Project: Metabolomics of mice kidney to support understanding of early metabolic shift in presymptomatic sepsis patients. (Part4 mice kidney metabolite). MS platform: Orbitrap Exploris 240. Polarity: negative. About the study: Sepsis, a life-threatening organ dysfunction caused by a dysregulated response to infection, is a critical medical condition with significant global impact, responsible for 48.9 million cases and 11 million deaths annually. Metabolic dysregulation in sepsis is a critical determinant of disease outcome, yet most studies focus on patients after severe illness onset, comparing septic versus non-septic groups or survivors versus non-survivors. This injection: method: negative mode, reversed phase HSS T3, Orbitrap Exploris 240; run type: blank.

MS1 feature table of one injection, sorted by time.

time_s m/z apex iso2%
533 175.962 3.2e4 -
533 462.805 4.2e4 -
533 544.818 3.2e4 -
533 747.692 3.2e4 -
533 402.164 3.1e4 -
533 185.911 3.0e4 -
534 670.779 4.7e4 -
534 372.901 3.6e4 -
534 212.920 3.2e4 -
534 305.860 2.9e4 -
534 307.893 2.7e4 -
534 89.941 2.7e4 -
534 418.845 2.4e4 -
535 330.899 2.9e4 -
535 500.785 2.9e4 -
535 244.884 2.4e4 -
535 219.951 9.8e4 -
535 515.131 8.5e4 -
535 661.062 4.1e4 -
535 556.105 3.5e4 -
535 202.867 3.2e4 -
535 251.915 3.1e4 -
535 311.843 2.7e4 -
535 657.717 2.7e4 -
535 200.852 2.5e4 -
536 511.962 1.1e5 -
536 600.007 1.0e5 -
536 525.986 8.4e4 -
536 534.969 7.3e4 -
536 518.041 6.9e4 -
536 519.996 5.7e4 -
536 325.906 4.9e4 -
536 576.027 4.1e4 -
536 323.169 3.3e4 -
536 622.761 3.3e4 -
536 554.720 2.5e4 -
536 184.890 2.5e4 -
536 602.764 2.5e4 -
537 396.146 1.0e5 -
537 457.099 8.0e4 -
537 525.087 6.6e4 -
537 593.074 5.8e4 -
537 197.890 5.7e4 -
537 509.114 4.6e4 -
537 239.870 4.2e4 -
537 186.853 4.1e4 -
537 218.817 3.7e4 -
537 309.857 3.5e4 -
537 195.811 3.2e4 -
537 148.939 2.8e4 -
537 142.925 2.6e4 -
537 251.852 3.5e4 -
537 441.127 3.4e4 -
537 231.871 3.4e4 -
537 182.902 3.2e4 -
537 195.874 3.0e4 -
537 292.883 3.0e4 -
537 218.952 2.9e4 -
537 117.913 2.7e4 -
538 197.808 4.8e4 -
538 478.777 4.6e4 -
538 342.854 3.6e4 -
538 237.824 3.2e4 -
538 205.014 3.1e4 -
538 294.880 2.7e4 -
539 301.815 3.7e4 -
539 489.827 3.3e4 -
539 212.921 3.5e4 -
540 195.855 3.0e4 -
540 144.909 2.9e4 -
540 605.756 2.4e4 -
541 223.901 1.0e5 -
541 500.784 3.4e4 -
541 175.910 3.3e4 -
541 418.846 2.9e4 -
541 471.837 3.9e4 -
541 159.947 3.5e4 -
541 597.790 3.4e4 -
541 191.932 3.1e4 -
541 175.925 2.4e4 -
542 421.188 6.0e4 -
542 398.141 5.7e4 -
542 219.845 4.5e4 -
542 202.929 3.8e4 -
542 334.907 3.2e4 -
542 550.799 2.7e4 -
543 219.951 1.0e5 -
543 190.888 3.5e4 -
543 400.069 5.7e4 -
543 688.752 4.0e4 -
543 624.755 3.8e4 -
543 594.837 3.5e4 -
543 657.749 3.4e4 -
543 431.107 3.3e4 -
543 474.192 3.1e4 -
543 157.863 3.1e4 -
544 508.085 5.3e4 -
544 421.078 5.1e4 -
544 92.920 3.5e4 -
544 297.925 3.3e4 -
544 579.812 2.5e4 -
545 482.138 1.0e5 -
545 497.112 7.6e4 -
545 463.151 5.0e4 -
545 510.083 4.7e4 -
545 383.221 4.5e4 -
545 434.137 4.4e4 -
545 490.169 4.2e4 -
545 455.188 3.4e4 -
545 290.890 3.1e4 -
545 644.851 3.1e4 -
545 191.946 2.6e4 -
545 550.125 5.5e4 -
545 304.915 4.1e4 -
545 155.866 3.7e4 -
545 525.771 3.6e4 -
545 325.833 3.0e4 -
545 285.940 2.8e4 -
546 227.901 2.8e4 -
547 102.938 4.1e4 -
547 102.957 3.6e4 -
547 162.934 3.3e4 -
547 157.968 3.2e4 -
547 369.877 3.6e4 -
547 215.922 3.2e4 -
547 586.818 2.9e4 -
548 522.192 5.0e4 -
548 350.858 4.0e4 -
548 322.888 3.7e4 -
548 141.936 2.3e4 -
549 532.220 1.1e5 -
549 293.179 4.6e4 -
549 747.691 4.2e4 -
549 130.984 4.1e4 -
549 451.808 4.1e4 -
549 480.811 3.4e4 -
549 455.786 3.1e4 -
549 657.717 2.8e4 -
549 335.881 2.5e4 -
549 89.941 2.4e4 -
549 557.202 7.9e4 -
549 506.204 6.7e4 -
549 128.878 5.0e4 -
549 172.909 3.4e4 -
549 202.867 3.3e4 -
549 583.811 2.7e4 -
549 209.929 2.5e4 -
550 231.885 5.4e4 -
550 218.860 4.6e4 -
550 170.910 4.0e4 -
550 256.867 3.9e4 -
550 561.865 3.9e4 -
550 160.893 3.4e4 -
550 136.984 3.3e4 -
550 164.836 3.0e4 -
551 507.876 5.1e4 -
551 271.228 4.6e4 -
551 220.814 4.3e4 -
551 644.850 4.0e4 -
551 402.163 3.9e4 -
551 288.936 3.7e4 -
551 611.718 3.7e4 -
551 121.923 3.6e4 -
551 136.906 3.1e4 -
551 292.883 3.0e4 -
551 218.952 2.7e4 -
551 142.925 2.4e4 -
551 544.818 3.8e4 -
551 311.843 3.8e4 -
551 124.891 3.4e4 -
551 195.874 3.4e4 -
551 557.871 3.3e4 -
551 220.896 3.2e4 -
551 554.719 3.0e4 -
551 205.014 2.4e4 -
552 357.922 3.6e4 -
552 157.863 3.0e4 -
552 98.907 2.4e4 -
552 417.848 2.4e4 -
552 167.924 2.3e4 -
553 186.853 4.3e4 -
553 191.932 4.0e4 -
553 406.121 3.3e4 -
553 344.864 2.6e4 -
553 162.893 4.2e4 -
553 416.150 3.3e4 -
553 297.827 3.2e4 -
553 482.811 2.6e4 -
554 622.760 3.9e4 -
554 251.915 3.3e4 -
554 605.757 2.8e4 -
554 146.927 2.6e4 -
555 327.180 3.8e4 -
555 493.819 3.0e4 -
555 228.897 3.0e4 -
555 588.898 2.8e4 -
555 480.103 9.0e4 -
555 709.991 8.3e4 -
555 510.133 6.4e4 -
555 431.107 6.1e4 -
555 520.161 5.3e4 -
555 423.075 5.3e4 -
555 302.874 4.2e4 -
555 660.823 4.2e4 -
555 210.884 4.0e4 -
555 402.867 3.7e4 -
555 604.793 3.3e4 -
555 113.926 3.3e4 -
555 472.072 3.2e4 -
555 711.991 2.7e4 -
555 141.936 2.4e4 -
556 373.204 7.8e4 -
556 418.130 7.6e4 -
556 434.049 7.3e4 -
556 430.130 7.1e4 -
556 436.046 6.9e4 -
556 457.055 5.1e4 -
556 564.060 3.9e4 -
556 325.833 3.7e4 -
556 583.810 3.3e4 -
556 342.825 3.1e4 -
556 679.704 2.5e4 -
557 486.117 5.0e4 -
557 102.938 4.5e4 -
557 100.929 4.3e4 -
557 215.922 4.2e4 -
557 383.189 3.6e4 -
557 306.908 3.4e4 -
557 173.963 3.2e4 -
557 325.906 3.3e4 -
557 172.909 3.3e4 -
557 490.132 3.2e4 -
558 298.857 4.0e4 -
558 159.947 3.3e4 -
558 384.874 3.1e4 -
558 418.846 2.8e4 -
558 227.901 2.7e4 -
558 250.145 9.9e4 -
558 371.291 6.5e4 -
558 411.880 4.5e4 -
558 365.884 4.2e4 -
558 146.884 3.6e4 -
558 619.767 3.4e4 -
558 312.850 2.9e4 -
558 369.877 2.9e4 -
558 186.114 2.7e4 -
559 262.858 3.4e4 -
559 187.098 2.8e4 -
559 650.869 2.8e4 -
560 357.922 3.4e4 -
560 178.961 3.2e4 -
560 257.919 3.8e4 -
560 173.876 3.3e4 -
560 245.856 2.9e4 -
560 287.835 2.7e4 -
560 280.869 2.3e4 -
561 100.937 6.7e4 -
561 239.870 3.8e4 -
561 216.870 2.7e4 -
561 319.889 2.6e4 -
561 321.872 2.4e4 -
562 275.906 5.8e4 -
562 310.857 4.7e4 -
562 670.780 4.3e4 -
562 251.938 3.4e4 -
562 271.893 3.1e4 -
562 464.880 3.1e4 -
562 322.888 4.4e4 -
562 594.838 3.5e4 -
562 340.203 2.5e4 -
563 361.166 6.1e4 -
563 292.883 3.6e4 -
563 474.192 3.6e4 -
563 307.893 3.2e4 -
563 256.868 3.0e4 -
563 191.946 2.8e4 -
563 195.874 2.7e4 -
564 292.869 3.2e4 -
564 290.890 2.8e4 -
564 445.832 2.5e4 -
564 460.857 2.3e4 -
564 622.706 2.3e4 -
564 471.114 9.1e4 -
564 529.146 8.2e4 -
564 539.102 7.0e4 -
564 484.163 4.2e4 -
564 455.142 4.2e4 -
564 133.904 3.1e4 -
564 146.927 2.7e4 -
564 591.118 2.7e4 -
565 410.162 9.3e4 -
565 482.166 5.8e4 -
565 328.183 5.5e4 -
565 171.879 5.2e4 -
565 607.090 5.0e4 -
565 675.077 4.8e4 -
565 686.751 4.1e4 -
565 480.811 4.0e4 -
565 597.134 3.7e4 -
565 164.836 3.4e4 -
566 676.797 5.1e4 -
566 212.921 4.7e4 -
566 479.118 4.2e4 -
566 502.134 4.1e4 -
566 210.916 3.9e4 -
566 89.941 3.3e4 -
566 215.846 5.0e4 -
566 157.863 3.6e4 -
566 157.968 3.3e4 -
566 311.843 3.2e4 -
566 426.172 3.2e4 -
567 492.195 5.9e4 -
567 688.752 4.4e4 -
567 747.692 4.2e4 -
567 232.840 3.7e4 -
567 254.891 3.6e4 -
567 310.842 3.4e4 -
567 136.905 3.0e4 -
568 227.901 3.0e4 -
568 167.924 2.9e4 -
568 778.710 2.7e4 -
568 336.879 2.5e4 -
568 195.855 2.3e4 -
568 126.874 4.9e4 -
568 294.869 4.1e4 -
568 411.880 3.8e4 -
568 175.910 3.7e4 -
568 248.804 2.6e4 -
569 178.911 4.7e4 -
569 525.771 3.4e4 -
569 325.833 3.4e4 -
569 242.914 3.4e4 -
569 136.984 3.1e4 -
569 678.796 3.0e4 -
569 321.872 2.9e4 -
570 393.894 5.6e4 -
570 414.851 4.4e4 -
570 624.754 4.0e4 -
570 244.884 3.7e4 -
570 189.940 2.9e4 -
570 527.808 4.6e4 -
570 610.810 3.6e4 -
570 344.864 3.0e4 -
570 519.777 3.0e4 -
570 524.775 2.7e4 -
571 223.901 1.0e5 -
571 617.358 1.0e5 -
571 215.882 3.2e4 -
571 237.824 3.0e4 -
571 666.842 2.6e4 -
571 184.909 2.5e4 -
572 219.951 1.1e5 -
572 489.826 3.7e4 -
572 305.870 3.6e4 -
572 297.925 3.6e4 -
572 654.806 3.1e4 -
572 594.838 3.0e4 -
572 292.869 3.0e4 -
572 380.922 2.8e4 -
572 666.060 5.7e4 -
572 153.900 5.2e4 -
572 159.869 4.0e4 -
572 215.922 3.7e4 -
572 141.936 3.2e4 -
572 312.851 3.0e4 -
572 349.903 2.7e4 -
573 210.884 3.9e4 -
573 185.911 3.5e4 -
573 142.925 2.9e4 -
574 661.384 6.1e4 -
574 136.863 3.3e4 -
574 159.947 3.3e4 -
574 463.891 2.8e4 -
574 128.871 2.6e4 -
574 218.817 4.8e4 -
574 539.102 4.6e4 -
574 187.861 3.7e4 -
574 271.894 3.3e4 -
574 178.949 3.0e4 -
574 216.870 2.9e4 -
574 324.908 2.8e4 -
574 182.902 2.4e4 -
575 598.854 5.0e4 -
575 136.905 3.4e4 -
575 251.915 3.4e4 -
575 195.855 2.9e4 -
576 195.811 5.2e4 -
576 622.761 4.0e4 -
576 302.874 3.6e4 -
576 205.014 3.1e4 -
576 306.908 2.7e4 -
576 493.820 2.6e4 -
576 220.814 5.3e4 -
576 237.824 2.6e4 -
576 206.855 2.6e4 -
577 554.719 3.6e4 -
577 318.873 3.2e4 -
577 175.925 2.7e4 -
578 398.887 4.2e4 -
578 146.884 3.2e4 -
